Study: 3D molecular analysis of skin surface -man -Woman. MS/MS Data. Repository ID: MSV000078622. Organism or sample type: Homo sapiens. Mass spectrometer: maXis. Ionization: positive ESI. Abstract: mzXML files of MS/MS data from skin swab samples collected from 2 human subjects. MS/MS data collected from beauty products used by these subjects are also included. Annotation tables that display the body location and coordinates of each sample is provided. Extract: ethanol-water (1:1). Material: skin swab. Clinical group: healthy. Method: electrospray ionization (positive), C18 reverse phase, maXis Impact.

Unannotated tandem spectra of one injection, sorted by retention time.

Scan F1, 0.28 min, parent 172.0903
VS 50-100%: 112.0292; 115.0388
S 20-50%: 114.0230; 129.0141; 131.0018; 134.9995; 142.0417; 153.0011; 155.0881; 159.0059

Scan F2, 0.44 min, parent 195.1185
VS 50-100%: 120.0286; 133.0865; 195.1207
S 20-50%: 95.0608; 140.0281; 151.0958; 166.0787; 167.0779; 175.9960; 193.1870

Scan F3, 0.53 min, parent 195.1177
VS 50-100%: 181.1710; 195.1214
S 20-50%: 98.0604; 127.0550; 133.0833; 166.0608; 172.1183; 177.0139; 177.1172; 193.1510

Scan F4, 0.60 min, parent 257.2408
VS 50-100%: 112.0278; 130.9971; 133.0862; 172.0739; 173.7880; 177.1171; 219.1503; 229.1515; 239.1527; 252.2952

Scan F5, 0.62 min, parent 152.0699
VS 50-100%: 110.0615; 135.1041; 152.0720
S 20-50%: 102.0151; 105.0380; 114.0079; 117.0904; 130.9993; 143.0394; 150.1198

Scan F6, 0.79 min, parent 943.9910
VS 50-100%: 505.9001; 943.9950
S 20-50%: 116.0698; 272.2535; 534.1743; 665.7335; 690.0063; 732.2165; 764.8931; 845.9797

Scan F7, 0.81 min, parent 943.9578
VS 50-100%: 198.0380; 205.0923; 294.1445; 316.8039; 340.9798; 496.0478; 890.8499
S 20-50%: 387.0926; 458.2329; 676.0371

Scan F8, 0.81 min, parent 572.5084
VS 50-100%: 150.9647; 458.1903; 471.9357; 472.9695; 477.2203; 478.9433; 482.9453; 487.8997; 526.5074; 527.0061

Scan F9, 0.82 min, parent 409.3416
VS 50-100%: 110.0442; 160.1369; 218.1763; 223.1127; 226.0711; 231.0229; 244.1034; 278.2325; 293.2339; 400.2164

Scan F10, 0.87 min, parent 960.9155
VS 50-100%: 289.0270; 302.8254; 310.0537; 540.7300; 601.9501; 722.8715; 768.8113; 800.1509; 921.9855; 941.0322

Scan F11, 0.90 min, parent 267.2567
VS 50-100%: 177.0048; 188.0685
S 20-50%: 115.0579; 133.0963; 166.0889; 183.1073; 195.0223; 213.0772; 225.1355; 265.2538

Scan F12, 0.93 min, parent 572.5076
VS 50-100%: 526.4997; 527.0084
S 20-50%: 226.0679; 481.8609; 485.0726; 492.9231; 510.1114; 527.4982; 547.0087; 547.0413

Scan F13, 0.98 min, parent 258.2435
VS 50-100%: 132.1071; 196.8356; 239.1436; 244.1264
S 20-50%: 103.0751; 160.1293; 170.1165; 192.1814; 201.1615; 258.2435

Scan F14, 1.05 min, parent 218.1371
VS 50-100%: 114.0547; 123.0825; 158.0509; 160.9638; 161.0446; 185.0403; 195.0194; 203.0229; 212.1108
S 20-50%: 178.1115

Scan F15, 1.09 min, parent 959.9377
VS 50-100%: 188.2019; 385.1098; 434.3392; 502.1736; 577.1968; 713.3679; 722.9404; 738.3134; 773.6241; 957.9858

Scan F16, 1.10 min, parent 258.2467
VS 50-100%: 111.1134; 112.9987; 132.1045; 139.0782; 146.9668; 173.1535; 182.9644; 198.1078; 239.1530; 256.2520

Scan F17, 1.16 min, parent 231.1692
VS 50-100%: 183.1129
S 20-50%: 113.0306; 118.0939; 137.0222; 155.1202; 160.9034; 162.9723; 192.1428; 224.2079; 229.0190

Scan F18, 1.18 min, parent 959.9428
VS 50-100%: 86.9918; 448.9386; 519.7302; 611.6956; 738.7522; 767.3829; 773.0770; 775.0148; 822.2666; 957.9950

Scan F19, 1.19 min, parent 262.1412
VS 50-100%: 132.1042; 198.1080
S 20-50%: 112.0721; 168.9789; 170.0282; 183.1477; 220.0822; 239.0679; 243.1405; 244.1146

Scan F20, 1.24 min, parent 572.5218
VS 50-100%: 526.5059; 527.0056
S 20-50%: 229.1125; 239.0650; 272.8320; 311.0605; 472.9006; 481.9797; 509.9550; 524.5142

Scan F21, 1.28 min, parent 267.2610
VS 50-100%: 144.9954; 177.0094
S 20-50%: 118.9865; 131.0039; 137.1326; 195.1196; 200.0539; 205.0982; 227.0297; 234.0759

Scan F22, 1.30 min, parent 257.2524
VS 50-100%: 239.1509; 257.2498
S 20-50%: 147.9771; 195.9902; 210.0814; 238.1213
M 5-20%: 85.0704; 221.1316; 238.2288; 255.2282

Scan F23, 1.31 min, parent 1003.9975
VS 50-100%: 943.9918
S 20-50%: 168.1393; 501.7954; 527.8784; 594.0038; 627.0635; 750.4382; 890.9632; 907.8107; 931.0538

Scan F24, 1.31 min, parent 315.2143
VS 50-100%: 102.9681; 185.0784; 197.9989; 209.0875; 223.0491; 227.1947; 240.0537; 251.0042; 253.0957; 279.2294

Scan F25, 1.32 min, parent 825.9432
VS 50-100%: 388.8998; 501.1715; 595.2073; 615.0719; 657.7888; 660.5018; 723.7014; 772.8229; 776.8777; 810.0270

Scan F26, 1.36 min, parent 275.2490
VS 50-100%: 257.2472
S 20-50%: 140.1035; 167.1216; 183.1008; 184.0781; 203.0912; 205.0955; 231.9647; 233.9907; 273.0424

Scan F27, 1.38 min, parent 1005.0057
VS 50-100%: 943.9911
S 20-50%: 419.0443; 718.9602; 736.9473; 741.3181; 823.9221; 897.5384; 917.0372; 921.2422; 945.0001

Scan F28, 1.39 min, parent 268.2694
VS 50-100%: 131.0024; 177.0085
S 20-50%: 109.1005; 134.0392; 137.0720; 143.1084; 176.0039; 207.0665; 209.1190; 211.2019

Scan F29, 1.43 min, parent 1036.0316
VS 50-100%: 526.5110; 943.9881
S 20-50%: 526.9827; 572.5406; 703.8388; 814.5698; 913.5336; 937.5499; 944.9930; 945.9898

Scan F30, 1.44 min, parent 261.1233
VS 50-100%: 83.9617; 132.1040; 198.1125; 199.9751; 215.0250; 221.0358; 235.0786; 243.1405; 259.0472
S 20-50%: 245.1179

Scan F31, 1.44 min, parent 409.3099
VS 50-100%: 143.1228; 144.1340; 218.1687; 227.0866; 299.1968; 317.9987; 321.0152; 348.9151; 353.2628; 357.0769

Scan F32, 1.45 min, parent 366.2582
VS 50-100%: 131.0700; 142.1208; 155.1698; 160.1312; 226.0323; 232.1554; 248.7706; 308.0667; 314.8518; 322.0071

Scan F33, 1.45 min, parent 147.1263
VS 50-100%: 129.1145; 138.1198
S 20-50%: 99.0779; 99.1037; 110.0980; 111.1017; 120.1118; 137.0557; 142.1199; 147.1262

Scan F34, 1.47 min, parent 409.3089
VS 50-100%: 183.1127; 197.2268; 218.1753; 257.0940; 276.2130; 301.2830; 310.9796; 323.9706; 333.0852; 407.1294

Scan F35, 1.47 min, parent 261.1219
VS 50-100%: 75.9688; 114.0548; 133.0642; 140.9740; 142.0475; 154.8725; 186.9620; 188.0711; 244.1252; 259.0499

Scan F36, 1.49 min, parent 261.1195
VS 50-100%: 132.0972; 168.9764; 181.1388; 202.0771; 202.9720; 205.7828; 205.9170; 243.1313; 243.1778; 259.0505

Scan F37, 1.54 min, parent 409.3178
VS 50-100%: 218.1761; 219.1710; 322.9363; 339.0058
S 20-50%: 142.1223; 183.0131; 211.9575; 217.0989; 276.2280; 318.1620

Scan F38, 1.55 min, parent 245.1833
VS 50-100%: 121.0270; 160.0589; 160.9640; 188.0629; 195.0668; 199.0026; 202.0997; 228.0683; 243.1530; 245.1804

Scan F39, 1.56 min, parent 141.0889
VS 50-100%: 96.0198; 120.0155
S 20-50%: 93.0441; 112.0307; 121.0621; 121.9681; 141.0898

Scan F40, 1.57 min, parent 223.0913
VS 50-100%: 109.0008; 130.9994; 151.9689; 207.1039; 223.0919
S 20-50%: 99.1136; 108.9801; 178.9733; 186.0924; 210.0728

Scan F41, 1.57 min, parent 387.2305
VS 50-100%: 132.0986; 156.0759; 160.1313; 241.0815; 283.1704; 295.0635; 297.0255; 309.0421; 359.9558; 371.2377

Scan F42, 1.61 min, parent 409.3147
VS 50-100%: 160.1401; 186.0896; 218.1722; 241.9660; 277.2165
S 20-50%: 219.1799; 275.7752; 276.2149; 341.2337; 392.3453

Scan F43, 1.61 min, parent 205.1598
VS 50-100%: 112.0301; 119.0799; 120.1093; 129.1127; 142.1223; 143.1300; 146.0611; 167.1380; 179.1517; 203.0456

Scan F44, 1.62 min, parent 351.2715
VS 50-100%: 218.1772
S 20-50%: 98.0960; 133.0665; 153.0551; 231.9981; 251.0862; 261.0820; 284.2095; 333.0853; 349.1792

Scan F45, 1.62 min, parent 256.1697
VS 50-100%: 111.0821; 239.1471; 254.0908
S 20-50%: 177.1132; 194.8391; 212.0821; 219.2064; 223.0558; 223.1366; 240.0075

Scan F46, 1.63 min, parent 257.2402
VS 50-100%: 114.0229; 202.9976; 223.0504; 239.1477
S 20-50%: 175.0996; 176.8340; 176.9981; 211.0951; 240.9981; 247.1538

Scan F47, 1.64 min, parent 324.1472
VS 50-100%: 212.0155; 264.9256; 285.2759; 286.2778
S 20-50%: 166.0916; 177.0484; 196.9726; 229.0147; 248.9748; 303.2933

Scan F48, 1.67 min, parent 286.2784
VS 50-100%: 112.9925; 131.0080; 194.0085; 201.1871; 233.1027; 239.0197; 243.0755; 244.9398; 267.1360; 284.1625

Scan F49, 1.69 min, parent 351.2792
VS 50-100%: 161.1420; 235.1580; 259.9834; 262.1602; 289.0001; 289.1388; 294.1413; 304.2575; 315.2899; 349.1903

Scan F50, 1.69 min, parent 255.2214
VS 50-100%: 239.1494
S 20-50%: 118.0636; 131.0040; 135.0249; 136.0791; 163.1503; 210.1074; 211.0430; 219.2123; 240.1493

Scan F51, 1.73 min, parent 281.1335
VS 50-100%: 115.0430; 123.9429; 133.0894; 151.9197; 168.0464; 171.1380; 177.1065; 221.2410; 223.1097; 238.0199

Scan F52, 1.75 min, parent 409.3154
VS 50-100%: 124.1091; 142.1196; 181.0852; 218.1734; 341.2260
S 20-50%: 219.1738; 252.9562; 276.2113; 300.0820; 327.0546

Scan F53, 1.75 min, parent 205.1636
VS 50-100%: 115.0387; 129.1157
S 20-50%: 91.0888; 112.0288; 115.1369; 146.0684; 152.1307; 169.0824; 181.1763; 203.0230

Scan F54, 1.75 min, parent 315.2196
VS 50-100%: 123.1311; 175.0284; 177.0588; 216.1499; 221.0340; 250.0213; 253.0765; 257.9880; 269.1072; 279.1194

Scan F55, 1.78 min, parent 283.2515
VS 50-100%: 103.0771; 135.1196; 149.0125; 177.1118; 221.0871; 223.0969; 224.0952; 239.0679; 265.1684; 265.2494

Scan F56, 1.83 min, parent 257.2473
VS 50-100%: 195.0057; 257.2476
S 20-50%: 111.0842; 166.9853; 168.0723; 177.0960; 190.1153; 197.1322; 199.0860; 211.0372

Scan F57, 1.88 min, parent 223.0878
VS 50-100%: 130.0559; 131.0134; 141.9563; 149.0175; 152.9690; 168.0259; 179.1225; 184.0701; 185.0217; 221.0725

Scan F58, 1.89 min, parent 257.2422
VS 50-100%: 257.2453
S 20-50%: 95.0454; 99.0522; 166.9725; 194.0732; 211.0402; 223.0552; 237.1152; 239.1519; 255.1214

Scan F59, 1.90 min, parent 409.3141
VS 50-100%: 86.0072; 160.1353; 196.9531; 218.1723; 252.9248; 301.0966; 304.0840; 347.1703; 349.7595; 389.1472

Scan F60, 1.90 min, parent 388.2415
VS 50-100%: 111.1240; 133.0619; 197.2436; 366.2124; 371.2344; 372.2332
S 20-50%: 112.0890; 142.1247; 173.0753; 264.0841

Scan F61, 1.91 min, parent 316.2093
VS 50-100%: 128.1070; 141.1608; 142.0559; 145.9603; 171.1460; 174.9101; 216.1295; 229.0191; 281.1014; 299.1006

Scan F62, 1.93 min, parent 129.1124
VS 50-100%: 98.9909; 100.9927; 110.9822; 116.1064; 129.1129
S 20-50%: 121.9395

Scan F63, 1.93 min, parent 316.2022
VS 50-100%: 125.0955; 133.0367; 160.1471; 169.0437; 194.0593; 218.1618; 228.9679; 245.1307; 253.1021; 260.0316

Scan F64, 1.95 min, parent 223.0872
VS 50-100%: 111.9500; 118.9953; 122.8819; 139.0175; 142.9587; 177.0458; 182.9743; 204.0680; 214.0633; 221.0755

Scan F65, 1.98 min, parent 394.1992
VS 50-100%: 148.0595; 215.9746; 234.1826; 265.0974; 274.0891; 280.0281; 329.1781; 346.8812; 353.1396; 388.1390

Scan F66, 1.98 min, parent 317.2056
VS 50-100%: 182.0319; 281.0955; 299.1282; 315.2227
S 20-50%: 115.0836; 182.0507; 227.0568; 241.0599; 257.1356; 297.9694

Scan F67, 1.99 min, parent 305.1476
VS 50-100%: 137.0595; 188.0821
S 20-50%: 104.0512; 120.0853; 177.8808; 211.0401; 244.9406; 255.1100; 257.1706; 303.1462

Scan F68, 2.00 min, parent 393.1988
VS 50-100%: 77.9380; 178.0454; 185.0378; 230.1528; 273.2199; 313.2614; 328.0633; 335.0822; 377.3251; 378.3219

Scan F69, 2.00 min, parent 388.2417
VS 50-100%: 371.2208
S 20-50%: 129.0999; 133.0917; 139.0526; 147.0755; 170.1425; 198.1221; 251.0893; 327.1700; 372.2263

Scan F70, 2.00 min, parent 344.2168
VS 50-100%: 185.0800; 327.1976
S 20-50%: 84.9585; 119.0495; 123.0451; 133.0862; 163.0740; 223.0920; 239.1604; 267.0612

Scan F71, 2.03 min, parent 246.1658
VS 50-100%: 246.1686
S 20-50%: 130.0877; 132.1053; 144.0767; 147.1118; 162.0186; 198.2090; 201.0488; 205.0014; 228.1616

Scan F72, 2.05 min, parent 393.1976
VS 50-100%: 167.9950; 171.0992; 182.0508; 208.9927; 223.1040; 225.1149; 284.0587; 309.1682; 311.1729; 391.1860

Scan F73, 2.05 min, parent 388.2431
VS 50-100%: 371.2276; 372.2311
S 20-50%: 177.1120; 250.0122; 262.9730; 282.0933; 304.9871; 325.1109; 373.2379; 388.2486

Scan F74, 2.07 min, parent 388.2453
VS 50-100%: 371.2252
M 5-20%: 117.0927; 135.0504; 158.0862; 205.1411; 217.1138; 257.0240; 258.1482; 371.1109; 386.0992

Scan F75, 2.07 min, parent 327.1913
VS 50-100%: 285.2806
S 20-50%: 108.0928; 191.1815; 266.7882; 267.2704; 268.2766; 273.1280; 283.2878; 284.0620; 293.1661

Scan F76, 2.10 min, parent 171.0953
VS 50-100%: 108.0224; 110.0296; 115.0451; 125.9046; 142.0558; 142.9681; 169.0462
S 20-50%: 169.0643
M 5-20%: 141.0496

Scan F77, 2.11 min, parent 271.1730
VS 50-100%: 167.0718; 182.0985
S 20-50%: 116.8837; 118.1068; 135.0826; 183.0939; 185.0620; 205.9654; 209.1017; 269.1626

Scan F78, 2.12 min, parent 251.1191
VS 50-100%: 131.0061; 145.0672; 177.8727; 206.0168; 206.0996; 207.0721; 217.1428; 223.1631; 232.9384; 249.1504

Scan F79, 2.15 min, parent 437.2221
VS 50-100%: 167.0674; 213.1265; 298.7046; 311.1093; 327.1121; 351.8688; 373.1950; 391.0885; 401.2839; 433.2369

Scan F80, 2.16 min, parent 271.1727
VS 50-100%: 167.0729; 182.0968
S 20-50%: 183.1001
M 5-20%: 105.0686; 109.0693; 114.9469; 168.0752; 205.0667; 209.0786; 211.0584

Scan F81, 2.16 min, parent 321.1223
VS 50-100%: 229.0171
S 20-50%: 149.0367; 155.9863; 188.1337; 226.0112; 232.0312; 252.0833; 273.2119; 274.0822; 274.2205

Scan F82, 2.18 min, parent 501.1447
VS 50-100%: 110.0796; 132.0217; 137.0604; 185.0789; 186.0830; 212.0965; 343.1145; 352.8477; 449.9005; 457.2877

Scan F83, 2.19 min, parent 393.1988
VS 50-100%: 112.1269; 133.0618; 149.0215; 215.1388; 250.9914; 333.1432; 346.1142; 375.2007; 377.3276; 391.2500

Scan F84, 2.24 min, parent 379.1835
VS 50-100%: 108.0492; 135.0872; 137.0650; 167.0675; 201.1333; 221.0072; 239.0679; 282.1431; 321.1328; 356.1861

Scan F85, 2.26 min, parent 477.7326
VS 50-100%: 129.1044; 197.0812; 209.0808; 263.0900; 281.1068; 299.1154; 315.1237; 477.7377
S 20-50%: 277.1018; 453.3853

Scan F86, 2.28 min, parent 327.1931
VS 50-100%: 133.0847; 285.2787
S 20-50%: 177.1287; 203.0997; 260.0475; 265.1762; 286.2845; 309.1680; 316.1916; 325.1635

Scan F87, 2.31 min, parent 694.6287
VS 50-100%: 156.0783; 171.0833; 252.0897; 323.6804; 356.1223; 482.7703; 646.2992; 652.3081; 691.7952; 692.2297

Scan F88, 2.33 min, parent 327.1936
VS 50-100%: 133.0870; 177.1109; 239.1463; 265.1201; 285.2771; 286.2779; 325.1659
S 20-50%: 121.0292; 136.0813; 232.0647

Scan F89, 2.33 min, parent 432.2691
VS 50-100%: 284.1219; 415.2534
S 20-50%: 231.1709; 285.1300; 302.1309; 416.2559
M 5-20%: 207.0837; 232.1805; 319.6724; 371.2232

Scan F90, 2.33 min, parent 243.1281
VS 50-100%: 241.1405
S 20-50%: 126.9989; 129.0637; 132.1013; 153.0969; 186.0733; 197.1257; 198.1473; 241.1064; 243.1274

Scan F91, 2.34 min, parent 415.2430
VS 50-100%: 133.0879; 177.1134
S 20-50%: 178.1143; 185.1027; 229.1726; 239.1572; 265.1555; 296.9567; 398.2403; 413.1793

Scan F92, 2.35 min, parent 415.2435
VS 50-100%: 112.1122; 172.0688; 209.1019; 221.1389; 251.1303; 295.0772; 326.1342; 362.0126; 367.1231; 401.2351

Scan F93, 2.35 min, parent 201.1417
VS 50-100%: 119.0756; 132.1064; 140.0493; 155.0716; 192.0105; 199.1863
S 20-50%: 117.9318; 141.0544; 159.9708; 167.0985

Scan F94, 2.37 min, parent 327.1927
VS 50-100%: 133.0874; 177.1132
S 20-50%: 136.0761; 159.8802; 161.0953; 269.0519; 278.7640; 283.1742; 285.2800; 286.2826

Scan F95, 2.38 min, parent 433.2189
VS 50-100%: 284.1239; 302.1347; 415.2523
S 20-50%: 177.1131; 285.1219; 416.2595
M 5-20%: 133.0858; 203.0668; 219.1330; 256.1282

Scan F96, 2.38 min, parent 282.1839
VS 50-100%: 95.8678; 133.0849; 177.1122; 194.0482; 265.1613
S 20-50%: 165.0878; 221.0281; 221.1494; 222.1063; 239.1256

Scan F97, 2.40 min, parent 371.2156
VS 50-100%: 133.0861; 134.0913; 369.1830; 369.2177
S 20-50%: 128.9666; 177.1129; 309.1366; 327.1934; 332.1417; 335.1660

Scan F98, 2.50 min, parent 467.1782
VS 50-100%: 209.0815; 283.1527
S 20-50%: 181.0478; 212.1487; 341.2188; 343.1403; 374.9734; 379.0808; 383.6627; 415.1388

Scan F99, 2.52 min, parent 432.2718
VS 50-100%: 415.2532
S 20-50%: 416.2532
M 5-20%: 133.0872; 177.1115; 265.1659; 327.2079; 371.2271; 408.1900; 411.8004; 428.9441

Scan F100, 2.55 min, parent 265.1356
VS 50-100%: 87.0939; 121.0598; 124.0248; 175.1469; 183.8647; 186.0569; 190.0603; 199.1148; 203.1023; 207.1466

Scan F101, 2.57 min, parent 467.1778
VS 50-100%: 182.0827; 304.8267; 334.6776; 353.6703; 365.0818; 396.9662; 423.4962; 426.0532; 436.8313; 450.2126

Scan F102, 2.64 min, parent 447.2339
VS 50-100%: 245.1855; 298.1403; 316.1481
S 20-50%: 211.1470; 221.0784; 267.0709; 288.1541; 316.9033; 317.1536; 357.1146

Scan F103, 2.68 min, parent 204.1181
VS 50-100%: 158.1181
S 20-50%: 186.1146
M 5-20%: 112.9079; 123.0826; 131.0017; 132.0995; 151.0552; 159.1218; 160.1239; 202.1875

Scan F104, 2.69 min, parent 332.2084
VS 50-100%: 173.1282; 201.1227
S 20-50%: 285.1462; 313.0994
M 5-20%: 160.1319; 161.0928; 201.0770; 207.1038; 219.1298; 271.1508

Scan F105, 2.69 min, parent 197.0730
VS 50-100%: 95.0356; 153.0478; 162.0528; 166.0967; 195.0926
S 20-50%: 110.9814; 121.1037; 137.0977; 152.9911; 166.0044

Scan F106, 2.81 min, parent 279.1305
VS 50-100%: 279.1278
S 20-50%: 107.0854; 173.1269; 190.9970; 201.1249; 215.0804; 225.0891; 232.0647; 259.0913; 277.1415

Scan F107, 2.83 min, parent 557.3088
VS 50-100%: 137.0614; 181.0496; 182.0801; 256.0898; 417.1482; 427.0956; 442.2593; 532.5604; 554.5142; 555.3019

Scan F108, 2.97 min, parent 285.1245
VS 50-100%: 95.0899; 113.0665; 141.0968; 201.1361; 205.1209; 205.2093; 223.0770; 235.1639; 265.1424; 283.1455

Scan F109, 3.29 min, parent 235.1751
VS 50-100%: 175.1502
S 20-50%: 147.1252; 176.1503; 233.1190
M 5-20%: 122.0955; 140.0423; 167.0753; 168.1522; 191.0548; 228.9227

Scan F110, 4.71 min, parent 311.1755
VS 50-100%: 137.0602; 142.0793; 153.0868; 213.1379; 220.0583; 227.0802; 239.0522; 271.2016; 286.1176; 309.1717

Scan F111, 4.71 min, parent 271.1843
VS 50-100%: 121.0969; 133.0364; 139.0758; 163.1449; 181.0127; 223.0499; 224.1033; 227.1672; 231.1103; 251.2055

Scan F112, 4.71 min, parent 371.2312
VS 50-100%: 119.0493; 170.0643; 188.0750; 193.0456; 245.1332; 281.0730; 315.8513; 353.2364; 353.2772; 369.2301

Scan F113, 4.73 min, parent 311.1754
VS 50-100%: 311.1799
S 20-50%: 113.0961; 119.1058; 159.0633; 175.0283; 183.0452; 189.1285; 220.1234; 273.1801; 309.1082

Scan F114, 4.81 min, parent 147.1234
VS 50-100%: 105.9516; 111.0841; 120.1107; 121.9685; 129.1128; 138.1181; 141.1346
S 20-50%: 95.0278; 111.1072; 120.8497

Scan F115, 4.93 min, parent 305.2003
VS 50-100%: 197.9510; 211.1005; 211.1410; 212.1485; 224.1154; 231.1468; 245.1054; 289.1829; 303.2236; 303.2795

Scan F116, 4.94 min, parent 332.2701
VS 50-100%: 129.1020; 130.9969; 132.1039; 135.8631; 139.1087; 156.9570; 166.1350; 189.9532; 277.2225; 279.2323

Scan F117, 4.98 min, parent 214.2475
VS 50-100%: 76.9223; 124.0426; 134.1683; 149.0101; 157.0893; 161.0700; 199.0812; 202.0940; 202.8217; 211.7604

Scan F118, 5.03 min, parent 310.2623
VS 50-100%: 125.0976; 161.1003; 164.9880; 185.1190; 215.0600; 221.0292; 249.1820; 262.9050; 264.1390; 293.2160
